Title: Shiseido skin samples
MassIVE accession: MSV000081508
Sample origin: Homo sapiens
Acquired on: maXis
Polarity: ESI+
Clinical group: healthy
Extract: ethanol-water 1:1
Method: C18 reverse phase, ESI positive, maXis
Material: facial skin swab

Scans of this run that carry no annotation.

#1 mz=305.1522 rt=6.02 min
mz,intensity
109.1047,97
222.0996,50
303.1725,100

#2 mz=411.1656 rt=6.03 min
mz,intensity
112.0601,18
132.1012,17
197.0874,14
225.1533,42
241.1481,33
259.1528,37
260.1759,25
269.1757,18
277.1712,25
287.1858,31
305.1964,28
313.2003,27
331.2145,66
349.2183,55
368.8823,20
390.8481,21
393.1613,100
394.1462,15
394.3043,17
395.1933,19
402.2080,17
403.2324,19

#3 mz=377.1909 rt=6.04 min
mz,intensity
117.9983,7
137.1411,8
173.1148,8
245.8666,8
263.1118,3
291.9120,8
294.2053,5
296.1602,7
297.2368,100
298.2490,13
298.2872,6
298.3280,8
313.2350,6
314.8388,7
319.0520,5
321.3814,3
336.0633,16
355.8710,3
366.9941,11
367.2000,10
368.9657,5
375.2847,6

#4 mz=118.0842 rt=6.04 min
mz,intensity
118.0846,100

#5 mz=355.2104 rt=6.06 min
mz,intensity
107.0703,100
107.1120,14
123.0063,3
125.0786,12
187.0187,3
199.0311,8
205.0349,19
247.0250,10
259.9070,14
275.2586,11
279.1600,9
295.2450,16
296.2965,8
308.9033,21
311.1795,11
312.8659,9
331.2065,12
331.2292,12
338.9040,8
340.2106,16
347.2032,10
352.3321,3

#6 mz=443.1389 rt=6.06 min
mz,intensity
85.0269,28
211.0950,29
211.9606,33
225.1513,22
226.9019,37
271.9308,22
276.0600,36
300.9489,29
317.2016,23
321.1213,26
326.1755,22
329.8881,37
344.8096,23
352.0060,28
363.9274,23
364.1981,22
383.1473,23
391.3778,38
394.3300,27
419.1723,33
441.1439,27
443.1414,100

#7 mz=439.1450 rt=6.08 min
mz,intensity
100.0749,17
199.0666,22
227.1982,23
254.9118,26
259.0760,19
261.1717,15
293.8752,22
306.9091,15
323.2138,23
357.2295,15
362.8839,15
381.2745,18
383.1493,17
385.1441,15
395.1646,16
399.2357,17
401.1710,22
402.8587,32
408.6946,21
419.1789,42
437.1934,50
439.1490,100

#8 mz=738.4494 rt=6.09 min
mz,intensity
117.0948,12
133.0849,12
147.0997,14
177.1202,12
242.2195,14
303.2478,15
309.2792,50
346.6504,18
429.2718,15
495.2773,15
497.8394,16
548.7701,14
590.7029,17
600.8834,15
732.3656,12
733.2795,14
735.7802,13
735.9370,27
735.9644,20
736.5004,14
736.8545,14
738.4528,100

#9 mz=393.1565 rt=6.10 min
mz,intensity
139.0785,10
255.1399,9
256.9332,16
261.1758,12
267.1614,24
268.1612,14
275.1243,41
287.1646,10
293.2186,12
303.1799,52
304.1787,8
310.9074,10
318.1428,13
321.1879,23
327.1726,15
332.8466,17
335.1589,13
372.0227,13
375.1279,14
375.2093,17
376.1745,11
393.1596,100

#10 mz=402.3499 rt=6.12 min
mz,intensity
85.0335,2
151.0983,4
151.1503,3
152.0993,3
247.2177,2
283.2621,100
284.2660,20
297.3057,2
320.2854,3
350.8628,2
400.3463,4

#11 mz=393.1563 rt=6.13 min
mz,intensity
166.9480,17
177.0615,18
200.8820,22
221.1568,23
267.1640,35
285.1745,66
292.7415,18
295.1518,17
303.1789,100
304.1815,44
317.1338,31
330.8352,16
335.1483,19
335.1806,20
335.8694,23
336.1540,17
337.8981,21
350.1878,24
371.2096,16
375.1524,24
387.0460,21
391.1561,25

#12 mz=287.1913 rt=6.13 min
mz,intensity
76.0415,100
193.0702,53
212.2024,91
212.9158,62
222.9059,86
240.9783,49
246.8866,54
247.1646,65
250.9380,41
285.1800,45

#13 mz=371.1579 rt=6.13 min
mz,intensity
99.9875,7
219.1401,12
243.0641,7
277.2167,7
321.1998,8
333.1786,11
342.3581,14
346.8710,8
352.1495,13
355.0386,8
369.1622,12
369.2342,6
371.1618,100

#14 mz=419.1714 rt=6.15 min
mz,intensity
173.0778,15
213.0963,11
234.2151,8
236.9821,8
242.1745,8
262.0996,7
277.9068,8
295.0143,10
312.8713,11
319.2834,9
341.2651,72
342.2711,7
362.8239,10
365.1457,11
368.8834,7
381.7025,7
382.8294,9
383.1692,15
394.1616,7
401.1643,27
417.1703,13
419.1738,100

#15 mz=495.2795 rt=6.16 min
mz,intensity
99.0438,5
111.0404,7
201.1628,5
218.0959,6
223.9220,6
225.1568,6
227.1988,42
228.2052,8
247.0566,5
278.3473,5
321.1969,7
394.8180,5
409.9362,7
437.1940,15
474.8145,5
475.2457,7
476.1740,6
488.8411,5
492.2903,7
492.6928,10
493.2813,6
495.2854,100

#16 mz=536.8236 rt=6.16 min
mz,intensity
148.0516,21
177.1111,60
188.1497,24
227.2025,100
248.2404,20
252.1165,22
261.2582,21
269.9083,37
309.2776,34
323.0296,26
407.8550,23
411.8624,25
420.0040,27
433.4731,21
434.0448,21
470.8055,21
489.1632,37
495.7569,20
515.7364,26
528.3345,27
535.2773,20
536.8266,35

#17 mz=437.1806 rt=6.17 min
mz,intensity
223.1405,6
227.2011,11
228.2011,7
244.1708,4
251.0502,4
272.1565,4
331.2232,5
337.1961,6
341.2756,6
375.2434,5
383.1463,8
384.1588,7
401.1672,10
418.1833,4
419.1756,71
419.3685,4
419.4094,5
419.4834,4
420.1787,20
421.1759,5
424.5120,4
437.1869,100

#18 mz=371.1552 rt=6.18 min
mz,intensity
95.0837,10
149.1209,7
154.0530,6
172.9354,5
173.1207,13
190.9486,7
208.9626,10
225.1915,11
227.0422,6
283.2630,100
283.3076,9
284.2691,14
334.2867,4
336.2045,4
337.1971,6
347.0740,9
351.0877,5
352.1441,5
367.1089,5
369.1642,13
369.2084,10
369.2675,3

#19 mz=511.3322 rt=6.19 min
mz,intensity
133.0855,2
207.1522,3
237.0718,5
299.2752,3
309.2784,3
339.9768,3
352.1203,2
373.9453,2
379.9996,3
393.1740,3
422.0093,3
454.2613,3
471.3533,4
492.7530,3
493.3240,27
493.4237,4
494.3381,7
495.3374,5
499.3154,4
499.8260,5
507.4954,3
511.3396,100

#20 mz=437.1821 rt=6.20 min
mz,intensity
111.1146,6
123.1144,7
222.9714,7
245.2257,5
277.0107,6
286.3184,5
301.1816,5
313.8743,5
329.8835,7
366.1546,10
376.0061,5
383.1577,21
401.1698,19
403.1565,5
419.1759,78
420.1791,25
421.1698,5
422.1791,6
424.5190,6
425.7596,5
435.2256,5
437.1883,100

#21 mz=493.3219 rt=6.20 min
mz,intensity
103.0757,42
123.1155,42
133.0807,55
144.0908,75
145.0670,47
183.1024,62
205.0879,51
221.0862,45
227.1950,100
255.2223,42
273.8264,74
277.0941,51
289.1442,48
293.8665,50
314.9149,63
329.1931,67
363.8335,73
369.1298,60
386.7232,67
433.8344,59
464.2449,61
491.3527,44

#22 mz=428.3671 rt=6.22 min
mz,intensity
95.0857,3
133.1059,6
186.0860,4
227.2086,4
228.2045,3
256.8803,4
257.1486,3
264.8607,3
299.0076,3
301.0979,3
303.1992,3
309.2774,100
310.2792,20
311.2800,4
364.1606,5
371.1629,3
410.9049,3
412.2489,3
415.1492,6
426.7302,3
426.8387,3
428.3725,95

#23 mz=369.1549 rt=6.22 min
mz,intensity
101.0557,14
175.1310,23
190.9532,26
208.9577,23
212.9380,43
239.9322,41
240.9852,24
247.0930,22
252.9501,27
269.1829,23
271.1980,29
283.2636,100
299.0767,23
325.4050,28
336.8222,20
338.0273,18
346.2065,31
349.1862,16
352.8849,16
357.1285,22
367.2687,19

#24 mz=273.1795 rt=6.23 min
mz,intensity
185.0926,10
185.1958,2
221.1160,18
225.1246,14
240.1479,30
241.1591,6
248.8631,12
249.0885,4
255.0934,12
255.1708,100
256.0808,8
256.1785,23
257.2529,14
264.1621,18
271.3151,30

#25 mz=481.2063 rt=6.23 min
mz,intensity
85.1002,10
117.0975,11
139.0509,9
235.1296,8
241.1460,14
251.0804,8
298.8973,9
331.2162,18
333.1619,10
349.2283,8
353.1635,12
360.8600,11
375.2404,8
377.2185,11
401.2562,14
415.1693,10
419.2709,26
421.2627,10
449.8515,8
457.3272,10
468.9342,11
481.2124,100

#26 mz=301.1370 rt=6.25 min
mz,intensity
95.0829,14
139.9316,3
159.1204,16
224.9243,11
240.2241,11
281.9146,15
283.1698,13
297.1349,13
301.1409,100

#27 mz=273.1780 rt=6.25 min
mz,intensity
84.9589,67
175.1108,100
188.9684,43
224.8936,89
255.1727,62
256.1805,67
257.0708,85

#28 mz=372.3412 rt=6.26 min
mz,intensity
90.0956,3
255.8697,2
283.2627,100
284.2641,19
287.9162,2
302.2451,2
337.1360,3
337.2871,3
345.2050,2
351.1815,2
353.3799,2
356.2834,2
370.1587,2
372.3449,95

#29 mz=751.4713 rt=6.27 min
mz,intensity
133.0769,5
177.1307,6
255.2379,8
287.1418,4
307.2597,5
315.1515,5
349.1761,6
388.9025,6
493.0336,5
507.2825,6
577.7087,7
666.5300,6
690.8494,5
694.4172,5
729.4464,6
731.3901,5
734.0356,5
734.9467,8
747.4982,4
749.0693,4
749.4640,5
751.4810,100

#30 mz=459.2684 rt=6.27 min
mz,intensity
189.0431,9
204.9092,8
219.0627,24
233.0797,36
239.1298,9
263.1276,9
275.1272,49
276.1248,15
317.1375,41
322.9860,12
323.1566,11
335.1102,9
335.1473,100
336.1541,12
391.2112,25
401.1637,15
413.1763,8
419.1730,9
442.9808,10
448.0833,10
457.2791,8
459.2709,28
